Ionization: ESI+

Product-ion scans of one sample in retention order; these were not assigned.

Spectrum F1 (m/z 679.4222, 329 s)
99.0451:16 121.0990:21 124.0893:13 133.0850:15 149.0939:19 171.1043:14 184.0746:40 187.1115:14 195.1129:15 201.1107:23 215.1304:27 223.1388:16 233.0717:12 277.2119:14 283.2881:13 289.1455:16 321.1203:12 323.1843:13 351.2076:13 365.1381:30 371.2520:12 448.2466:14 467.4151:14 581.2264:12 605.3934:14 619.3348:14 622.3974:15 659.4037:12 661.4118:13 676.3552:20 676.3816:26 676.4370:16 676.9005:12 677.0515:12 677.4105:46 679.4224:100

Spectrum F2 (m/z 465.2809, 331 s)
93.0680:5 99.0815:4 109.1035:4 115.0304:5 119.0864:5 123.0795:8 132.9806:6 133.0870:5 147.1175:5 149.0965:7 153.0867:7 173.1388:4 181.1183:4 197.0533:4 239.1507:6 244.1745:4 255.2313:4 263.1312:5 275.2398:5 300.2614:5 306.2098:5 325.2760:13 327.1818:4 377.2065:4 384.1519:4 385.1916:5 398.0180:5 418.1998:5 435.1475:6 445.2746:4 445.3128:4 448.3097:5 453.1638:5 462.7715:8 463.2853:14 465.2841:100

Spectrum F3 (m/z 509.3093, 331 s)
79.0541:5 105.0932:4 107.0828:9 135.1162:6 145.0887:4 157.0982:5 161.0995:5 177.0922:4 195.1232:6 215.1765:10 248.0368:4 260.2013:5 263.1617:4 266.1673:6 267.1680:6 271.1165:8 271.2080:5 283.1640:8 297.1276:5 319.2256:4 325.2248:5 325.2703:10 339.6757:4 354.2159:4 372.2948:5 387.1779:4 443.3297:6 453.2941:4 471.2861:7 471.3827:4 492.3757:6 493.3608:5 507.2686:5 507.3020:7 507.3300:11 509.3111:100

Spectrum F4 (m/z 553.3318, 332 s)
83.0842:6 95.0812:6 105.0691:8 143.1061:6 151.1129:8 153.0962:4 163.0426:4 165.1364:5 227.1293:12 229.1551:5 279.2232:5 303.1915:4 304.1494:4 325.1302:4 325.1584:5 325.2715:6 339.2462:8 340.2074:5 378.1463:4 382.1473:5 391.2255:4 409.2047:7 481.6975:5 511.2919:5 517.3781:5 533.3457:6 535.3216:7 536.3861:4 537.3856:4 541.8063:5 546.2970:5 550.3198:11 550.3844:8 551.3156:21 551.5865:4 553.3369:100

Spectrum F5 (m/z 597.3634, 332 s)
92.0571:6 99.0372:5 125.0951:10 129.0930:5 132.1029:6 146.1091:6 155.1064:5 177.1237:6 181.1104:6 183.1130:6 186.1284:9 218.0421:7 277.1193:10 287.0298:7 287.2043:5 299.0942:6 325.2748:18 326.2706:12 343.2851:10 409.2372:6 412.3084:7 427.2808:6 431.2498:6 438.9297:5 453.2582:6 531.1683:5 543.2114:7 575.0722:8 579.3021:8 593.8468:15 594.3286:19 594.3661:8 595.3421:24 595.4186:7 595.8382:9 597.3615:100

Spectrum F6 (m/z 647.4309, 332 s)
81.0684:11 145.1018:12 147.0796:11 165.0950:17 171.1135:13 175.1495:12 197.1371:12 199.1125:14 207.0632:14 215.1289:44 215.1702:16 259.1711:15 285.1364:16 289.1896:12 299.1692:12 367.2126:12 381.8477:12 407.2487:13 439.2812:13 440.2456:19 441.2754:16 443.2815:14 489.2540:17 499.3334:14 508.2311:13 592.3329:14 609.4125:14 626.3842:17 627.3505:17 628.4280:12 643.8666:18 644.0098:14 644.3849:28 645.3172:21 645.3841:45 647.4326:100

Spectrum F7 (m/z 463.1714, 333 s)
97.1000:24 107.0674:26 109.0997:44 125.0962:48 141.1463:29 149.0997:34 166.1323:24 177.0886:26 207.1390:24 213.0400:26 220.9715:24 223.1384:35 230.0915:27 247.0252:26 248.0178:24 278.0842:28 300.1666:35 307.1617:24 337.2409:35 341.2752:25 407.3256:26 417.1364:37 422.1546:25 425.3487:26 435.1564:50 436.1458:32 437.2251:30 440.1557:100 440.8509:27 443.3597:57 458.1662:99 459.1747:48 460.1571:25 460.4180:37 461.1660:30 461.2459:54

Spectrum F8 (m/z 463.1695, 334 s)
109.0960:18 147.1187:18 153.0581:17 185.1126:19 195.1250:26 199.0213:19 199.1317:20 205.2021:16 213.0407:28 215.1615:15 217.1086:16 224.9915:18 248.1708:15 250.9338:15 274.1825:27 289.1162:17 322.9834:17 325.0168:15 382.1188:19 399.1478:15 401.1367:23 419.1457:16 419.1831:21 435.1538:27 437.1652:25 440.1568:100 441.1660:28 443.3181:16 447.2231:15 458.1483:44 459.1728:29 460.3333:29 461.2074:18 461.2542:17 461.3066:30 461.3611:25

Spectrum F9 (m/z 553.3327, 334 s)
89.0578:5 97.0657:6 109.1010:11 111.0800:5 125.0980:11 131.9640:5 133.0829:11 151.1065:5 155.1126:5 157.0871:6 159.1230:5 169.0840:6 193.0919:5 215.1375:6 239.1382:5 265.1420:7 277.0872:5 280.1506:6 284.1506:5 299.2101:7 326.0800:5 335.1970:7 385.1610:6 388.1197:6 407.1574:7 418.2509:5 421.2642:5 428.1981:7 441.2615:6 447.2110:5 516.2816:5 535.3239:8 548.6514:5 550.3170:15 551.3129:48 553.3316:100

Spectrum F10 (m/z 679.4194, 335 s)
89.0587:4 109.0632:3 133.0857:5 184.0758:12 189.1299:3 193.1202:3 215.1356:3 275.2065:3 283.1500:3 311.1557:3 368.2768:3 413.8464:4 469.2513:4 471.3367:3 477.2817:3 479.2995:3 491.3087:7 492.3159:5 497.2863:3 501.2382:3 630.3856:3 645.4117:3 656.3751:5 659.3210:3 660.4336:3 661.3911:3 663.4066:5 668.3602:3 672.3852:3 675.8816:7 676.3942:10 676.4388:4 676.8934:6 677.3573:20 677.8884:3 679.4162:100

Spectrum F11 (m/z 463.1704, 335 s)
87.0439:12 133.0887:12 175.0965:9 179.1136:8 193.0819:9 208.9567:9 222.0218:8 271.2078:9 317.1626:10 325.1926:9 367.2959:10 381.1098:10 395.1019:9 397.0967:11 397.1227:12 401.1396:9 417.1399:9 429.2886:8 435.1516:20 436.1519:11 438.1567:9 440.1548:100 441.1628:25 442.1462:11 442.1974:9 443.3179:10 456.1721:11 456.2234:9 456.8391:8 458.1684:45 460.1650:9 460.3252:16 461.1514:8 461.2444:14 461.2919:28 461.3597:8

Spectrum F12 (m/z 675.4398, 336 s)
95.0844:52 135.1187:58 139.1019:41 153.0943:35 171.1419:35 173.1315:55 184.0747:46 199.1398:49 211.0667:38 215.1255:67 227.1437:43 229.1239:43 237.1454:40 311.2375:35 313.2781:37 339.2649:40 383.1535:42 387.2103:37 405.1315:36 447.2824:57 449.3148:39 457.2501:50 467.3191:49 491.3345:62 503.2582:37 621.3778:37 637.3839:56 639.4158:51 640.4301:44 655.4020:35 657.4158:48 672.4108:100 672.9133:50 673.3660:69 673.4394:89 675.4459:70

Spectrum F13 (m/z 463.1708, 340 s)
99.0770:9 127.1099:7 133.0833:9 135.1198:8 151.1142:8 211.1341:8 235.1360:9 238.0034:7 287.0663:7 299.1477:8 367.0656:6 370.7184:7 381.1186:6 385.2853:8 395.1179:7 397.1175:19 398.1195:7 417.1325:17 422.1453:11 433.1473:7 434.1476:7 435.0900:6 435.1592:23 436.1401:6 440.1548:100 441.1559:18 442.1570:8 442.2104:7 458.1621:75 459.1527:12 460.1655:8 460.2529:6 460.2807:8 460.3391:9 461.2646:11 461.3149:6

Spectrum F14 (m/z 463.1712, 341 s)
87.0401:9 109.1033:9 119.0829:9 124.1188:7 127.1106:9 131.0851:9 177.1286:11 178.0856:7 179.1032:9 182.9726:9 231.0794:7 233.1210:7 307.2658:10 363.0599:8 379.0988:13 381.1917:7 397.1073:18 399.1207:8 400.1340:13 401.1731:9 409.3495:7 417.1388:41 422.1424:9 435.1521:43 436.1508:15 437.1629:9 439.1647:11 440.1129:7 440.1552:100 441.1419:10 443.9212:9 444.3440:7 458.1671:69 459.1709:8 461.2498:19 461.3299:8

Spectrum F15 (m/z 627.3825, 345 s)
95.0864:12 107.0832:8 119.0834:8 153.0865:6 160.1174:6 210.1444:7 215.1266:6 227.1362:7 245.2278:8 247.9328:8 279.2342:6 298.2151:6 307.2636:30 308.2609:7 311.2604:6 316.2862:72 345.1837:6 421.2635:7 427.3113:6 427.3495:7 542.0077:6 578.3188:6 581.3556:8 593.4282:7 607.3843:14 607.4480:7 607.8812:10 614.3720:6 615.3755:7 624.0315:68 624.3766:25 624.8804:23 625.3193:10 625.3701:32 625.4789:7 627.3845:100

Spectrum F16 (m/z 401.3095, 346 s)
109.0976:4 115.9612:6 116.9717:5 121.1010:4 123.0799:4 133.1014:4 135.1150:6 143.0819:6 143.1403:4 145.1001:10 147.1167:6 163.1503:4 171.1012:5 177.1623:5 183.0506:4 185.1338:14 213.1658:5 226.1024:5 237.1628:5 245.0777:5 249.1546:5 255.2148:5 267.1624:6 279.2032:5 289.9516:5 297.1740:5 306.1324:5 356.9935:5 358.9889:5 365.2844:9 367.0045:12 367.9945:7 383.2911:8 383.3362:4 384.2969:7 401.3054:100

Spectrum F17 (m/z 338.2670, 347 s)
83.0847:8 99.0457:7 117.0752:5 119.0822:5 125.0936:8 144.0310:8 146.9738:6 147.0792:5 153.1253:5 167.1486:8 169.1213:7 171.0778:7 173.0933:9 180.9594:8 199.0916:7 199.1092:7 207.0696:7 207.1179:7 207.1710:7 214.1248:8 219.0229:8 228.8080:6 235.0224:7 251.2152:9 275.1812:8 291.0114:7 291.0496:5 297.2149:6 314.0634:9 316.1612:8 321.2529:6 322.2295:5 329.2068:7 330.1882:6 336.2501:7 338.2686:100

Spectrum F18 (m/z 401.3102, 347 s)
109.0957:31 110.9552:44 115.9595:100 129.0170:34 133.9689:36 135.0863:38 143.0789:36 163.1446:32 164.1525:30 173.1404:55 175.1134:63 177.9881:31 185.1335:40 187.1483:29 201.1240:37 214.1947:36 247.9362:39 269.1152:34 272.1267:32 285.1459:30 325.1747:32 326.0068:32 327.2015:32 327.9832:32 330.2502:32 346.9919:44 356.9955:83 358.0013:51 358.9824:41 359.8692:32 359.9947:32 367.0006:92 367.9907:31 377.0019:100 377.9944:63 395.2364:35

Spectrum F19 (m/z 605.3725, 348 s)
89.0581:14 123.0427:9 125.0983:6 133.0847:17 139.0826:7 177.1171:9 195.0310:7 207.0660:7 215.0969:7 215.1313:7 241.1534:7 247.1714:6 307.2711:21 308.2628:15 311.2388:6 352.2368:7 361.1820:6 364.2098:7 387.1955:7 409.3421:14 417.3078:8 423.3310:8 426.3718:9 428.3666:8 495.2353:6 508.1548:7 585.3146:6 585.3755:10 587.4199:6 593.3629:8 602.3687:50 602.8572:19 603.3532:23 603.4092:26 603.8650:19 605.3663:100

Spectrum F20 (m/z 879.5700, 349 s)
99.0422:4 133.0868:7 184.0733:3 221.1289:4 287.1626:3 293.2064:3 301.1099:3 307.2723:9 308.2644:3 361.0946:3 373.0790:4 392.1805:5 477.2875:3 511.3461:3 537.2475:4 541.2956:3 554.3026:3 581.3108:5 746.4138:3 781.5331:9 782.5454:8 806.4634:3 848.6823:3 859.5386:5 867.3885:3 868.8651:4 875.5139:11 876.0292:6 876.5443:9 876.9767:3 877.3988:4 877.4525:4 877.4973:6 877.5391:12 877.9840:3 879.5649:100

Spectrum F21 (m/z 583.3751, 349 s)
125.0581:7 147.1202:8 156.0113:10 177.1084:7 184.0728:8 195.1258:6 207.0538:7 239.1501:9 255.1177:7 263.2318:6 271.1756:7 275.2266:7 277.2121:7 307.2623:48 321.2477:6 369.2580:6 396.2315:7 409.2252:8 421.3295:8 443.2793:7 467.2951:7 491.2752:7 514.6713:6 546.2746:7 563.3187:8 563.3611:12 564.8626:7 566.3172:11 571.3436:9 580.0058:6 580.3405:13 580.4190:13 580.8439:16 581.3226:12 581.3635:20 583.3700:100

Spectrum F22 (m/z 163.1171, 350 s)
113.9619:10 117.9829:7 121.0696:9 121.0894:26 135.0874:12 141.0858:6 148.0888:5 149.1022:7 163.1175:100

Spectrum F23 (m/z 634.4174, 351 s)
89.0581:5 97.1009:4 109.1002:3 121.1003:4 124.0744:6 142.0847:9 154.0844:19 155.0823:4 172.0965:11 197.1194:4 215.1270:4 323.2653:4 424.3291:4 425.3434:3 436.3433:7 454.3533:100 455.3569:28 456.3564:3 472.3623:15 473.2282:3 473.3667:9 474.3350:3 474.3681:4 500.2539:3 511.3245:4 577.1335:3 616.3426:4 616.4003:12 617.3680:4 620.3558:3 623.3390:3 623.8532:3 630.8632:3 631.3777:8 631.8716:4 632.3952:5

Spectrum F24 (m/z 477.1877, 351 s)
121.1007:16 123.1187:13 147.1137:9 157.0998:10 160.0914:9 187.0102:9 209.1222:9 261.0400:11 265.1584:9 288.1198:11 307.2670:13 317.1469:9 329.1685:9 332.1707:9 369.3240:10 378.2539:21 398.1748:9 399.7393:14 413.1353:12 415.2010:9 431.1491:26 434.1420:10 439.3232:9 440.2473:11 442.6579:10 449.1670:27 449.2894:9 450.1697:14 454.1697:100 455.1734:40 456.1612:10 456.2119:9 469.2719:10 472.1792:66 473.1888:23 474.1896:9

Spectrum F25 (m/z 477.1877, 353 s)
81.0710:7 85.0637:8 89.0555:10 130.0727:11 133.0957:11 135.1148:9 161.0933:8 275.2756:11 293.2092:10 310.7588:8 331.2266:7 367.0645:12 379.1605:9 393.1967:7 395.1355:16 411.1236:10 413.1432:15 431.1537:22 436.1657:23 439.2992:8 447.1732:8 449.1598:43 450.1740:9 452.1742:11 454.1689:100 455.1570:8 455.1850:9 456.1703:11 469.2557:8 470.1874:17 472.1787:42 473.1873:15 474.1688:17 474.2056:9 475.2929:21 475.3583:7

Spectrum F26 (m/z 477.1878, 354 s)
83.0870:17 113.0760:11 119.0868:15 130.9825:14 196.1308:11 208.9627:13 213.1243:32 226.1688:11 243.1759:11 258.9931:14 282.2199:11 302.1553:11 333.0509:13 333.1026:11 348.2104:13 361.2055:13 369.0724:14 393.1218:11 395.1307:22 409.1178:12 411.1298:12 413.1386:20 431.1497:36 432.1638:16 436.1550:22 449.1608:31 454.1721:100 454.5462:11 455.1767:37 457.3324:13 472.1809:76 474.1919:11 474.2647:12 474.3309:13 475.1977:12 475.3029:22

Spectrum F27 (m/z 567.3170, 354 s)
122.0955:4 137.0926:4 147.1028:4 163.0944:4 164.1142:4 165.1665:4 175.1117:4 191.1272:4 209.1380:5 211.1043:6 224.0878:6 249.0418:5 267.2303:4 280.1646:4 280.2432:4 317.2096:4 331.6613:4 371.2199:5 377.1957:5 379.2110:7 394.2018:4 403.3315:4 487.7654:5 487.8880:5 495.2065:4 498.2534:5 505.9656:5 519.7056:4 533.2899:5 546.3560:4 564.3055:9 564.3483:7 565.3023:33 565.3765:7 565.8085:8 567.3145:100

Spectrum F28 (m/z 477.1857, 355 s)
93.0668:16 109.0989:12 134.0682:13 161.1279:15 167.1050:11 203.1400:19 262.1273:13 277.0936:11 309.1265:15 385.0575:17 395.1316:21 396.1422:17 397.1139:12 411.1349:40 413.1336:44 414.1509:14 423.3464:15 431.1542:52 432.1566:12 434.1910:12 438.3500:11 447.3000:15 449.1627:41 450.1628:17 453.1812:20 454.1688:100 455.1739:27 456.1789:19 459.1932:13 472.1793:87 473.1993:12 474.1864:22 474.2767:15 475.2375:15 475.3559:11 477.1862:15

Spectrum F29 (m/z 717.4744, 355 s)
99.0785:4 147.1169:5 153.0883:5 159.1155:5 181.0656:5 184.0743:10 189.1684:5 207.1238:4 215.1266:7 221.1377:5 225.1692:7 242.0474:5 245.1458:5 259.1603:4 267.1429:4 307.2620:6 308.2698:7 308.2965:5 337.2293:9 352.1884:4 366.1830:6 370.2488:6 407.2895:6 421.2394:21 517.2950:6 637.4092:7 707.4434:6 713.4283:9 714.4376:30 714.5140:6 714.7177:5 714.9285:17 715.3727:7 715.4233:23 715.8917:6 717.4780:100

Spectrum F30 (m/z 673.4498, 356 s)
119.0850:6 133.0837:4 137.1345:3 173.0970:5 177.1108:4 181.1032:4 185.0739:3 211.1731:4 213.1280:4 215.1335:4 225.1469:3 227.1831:3 231.1410:3 233.0666:3 238.1745:3 259.1534:7 293.2151:4 305.2502:3 307.2633:5 323.2580:6 337.2154:3 360.1825:4 391.1949:3 447.2926:6 470.2872:3 512.3088:3 635.4454:3 669.4213:3 669.4409:3 670.4025:27 670.4794:3 670.8982:15 671.3745:12 671.4156:21 671.9122:4 673.4481:100

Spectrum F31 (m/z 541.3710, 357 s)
83.0857:3 101.0594:2 133.0825:6 151.1094:2 152.0471:2 154.1380:2 171.1038:6 189.1227:2 199.0980:2 204.0668:2 213.1124:2 216.1340:2 227.1342:2 267.1489:2 276.2113:2 279.2277:3 307.2650:4 321.2050:2 323.2544:8 355.2459:2 357.2256:6 383.1991:4 401.9953:2 461.2762:2 490.3083:2 490.8400:4 503.2718:2 521.3123:2 527.3198:3 527.3835:2 537.8027:2 538.3255:14 538.7494:2 538.8241:12 539.3222:16 541.3694:100

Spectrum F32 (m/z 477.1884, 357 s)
119.0461:9 133.0771:10 161.0946:9 165.1657:11 169.0850:14 187.1377:10 219.2014:9 247.1025:10 364.0698:9 375.7136:9 397.3080:9 409.1195:21 411.1293:27 412.1247:14 413.1392:17 414.1487:14 417.3670:10 421.1368:10 431.1551:42 432.1593:9 433.1881:16 449.1638:100 450.0204:9 450.1650:18 453.1665:10 454.1680:97 455.1720:33 456.1911:23 459.3124:22 470.1814:17 472.1823:73 473.1822:19 474.1822:9 475.2530:12 475.2957:15 477.1820:10

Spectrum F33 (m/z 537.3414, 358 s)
89.0560:4 113.0902:4 121.0988:5 125.0983:8 147.1182:4 151.0035:4 165.1671:5 177.1158:4 207.0824:3 209.1371:4 210.1162:4 213.1115:3 219.1697:4 232.1257:4 263.0731:4 279.2282:4 280.2354:4 282.1614:4 295.9810:4 297.0792:4 307.2539:6 323.2564:15 324.2600:6 335.1477:5 406.2569:4 417.2481:4 486.6771:4 490.3163:5 501.3783:11 504.8701:4 510.3051:4 519.3316:5 535.3229:19 535.3966:6 535.8400:6 537.3378:100

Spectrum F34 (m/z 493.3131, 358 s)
89.0473:6 107.0807:9 109.0323:7 109.1004:8 129.0513:8 132.0983:6 133.0644:6 142.0871:6 163.1494:6 184.0738:21 185.1362:7 189.1142:6 193.1335:6 199.0369:7 211.1385:7 213.1427:6 241.0796:7 258.1061:7 259.1548:8 299.2364:6 307.1898:6 309.2836:11 343.1505:6 345.1964:6 412.3114:7 419.2295:6 456.3389:7 457.3468:13 461.2754:8 471.7812:7 472.1711:6 473.3257:8 478.3206:7 488.2285:7 491.2808:21 493.3156:100

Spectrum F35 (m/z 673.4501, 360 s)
89.0585:2 99.0439:2 121.1040:2 125.0956:2 133.0820:3 135.0747:2 149.0630:2 163.0755:2 177.1114:2 199.1320:5 205.0884:2 209.1325:2 244.1627:2 269.1560:2 306.1476:2 307.2633:10 375.2019:3 383.2630:2 449.3031:2 465.3017:2 467.3144:5 468.3216:3 481.3451:2 485.3298:4 486.3255:2 653.4048:3 654.4097:2 654.4546:2 668.8827:2 669.4053:2 670.4103:7 670.5076:2 670.9054:2 671.3340:2 671.4033:15 673.4509:100

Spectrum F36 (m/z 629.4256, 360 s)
81.0675:2 89.0617:2 90.0597:1 95.0864:2 96.0862:1 133.0823:2 155.0991:2 155.9609:1 159.1109:1 185.1138:2 199.1323:2 252.1417:1 257.0976:1 291.2504:1 307.2733:3 309.2829:1 317.2251:2 331.1703:2 333.1958:2 343.2098:1 432.1134:1 433.3437:1 439.2923:1 453.3326:1 531.2891:1 541.3144:1 558.8253:2 569.2684:2 573.3541:1 611.3811:2 625.8491:2 626.3322:2 626.3778:10 626.8694:2 627.4047:6 629.4226:100

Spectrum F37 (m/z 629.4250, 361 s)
110.1104:1 125.0976:1 127.1135:1 137.1325:2 163.1085:1 164.9966:1 165.1289:1 182.0788:1 191.1030:1 191.1410:1 197.1102:1 197.1326:1 199.1424:1 211.1801:1 229.1628:1 242.1350:1 249.0392:1 307.2597:3 315.1785:1 317.2057:1 361.1943:1 400.2638:1 403.1477:1 442.2314:1 445.3719:1 455.3153:1 607.2937:1 611.2651:1 625.4557:1 626.3655:5 626.3926:4 626.5316:1 626.8738:2 627.2640:1 627.3901:4 629.4224:100

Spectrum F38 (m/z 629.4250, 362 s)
149.1337:3 153.1276:3 169.1029:3 197.1118:5 199.1232:2 209.1345:3 215.1299:3 259.0684:2 283.1541:2 307.2634:4 312.1653:2 328.2326:3 337.0987:2 337.2135:2 363.1194:2 369.2328:3 426.3055:2 439.2853:2 441.2990:2 469.0951:2 522.7860:2 571.3295:3 580.3257:2 592.3737:3 610.3842:2 611.3998:2 612.3221:2 614.3898:2 618.4108:3 626.3931:11 626.4793:3 626.8827:3 627.2142:3 627.3386:3 627.4104:11 629.4233:100

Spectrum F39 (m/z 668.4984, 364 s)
79.0513:9 89.0574:25 95.0837:16 105.0718:8 107.0867:11 109.1037:10 121.1005:10 124.1202:8 133.0824:14 147.1136:8 163.1138:13 184.0733:17 295.2052:8 307.2648:100 308.2670:23 411.2152:9 417.2219:10 462.7633:8 481.2768:17 485.3133:8 495.3329:8 604.8224:9 633.4536:22 634.3605:8 634.4559:13 635.4527:10 647.4371:12 650.4224:9 651.3582:8 651.4120:9 657.4053:10 665.3692:18 665.4092:31 666.3786:20 666.4174:25 668.5000:33

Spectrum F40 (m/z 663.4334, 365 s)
121.1033:2 123.1204:2 135.1142:3 145.1000:2 163.1130:3 164.1653:2 187.1120:2 205.1229:9 208.1392:1 208.8113:2 215.1273:4 223.1355:16 247.2052:1 291.2305:3 307.2633:3 323.2507:2 328.2283:2 338.3483:2 415.2295:2 419.3154:2 421.3121:2 450.2271:2 457.3289:3 475.3498:2 477.2821:1 547.3485:2 625.3534:2 625.4040:2 643.4637:2 645.4323:3 659.9084:2 660.4193:2 660.9031:2 661.3992:13 661.8947:9 663.4313:100
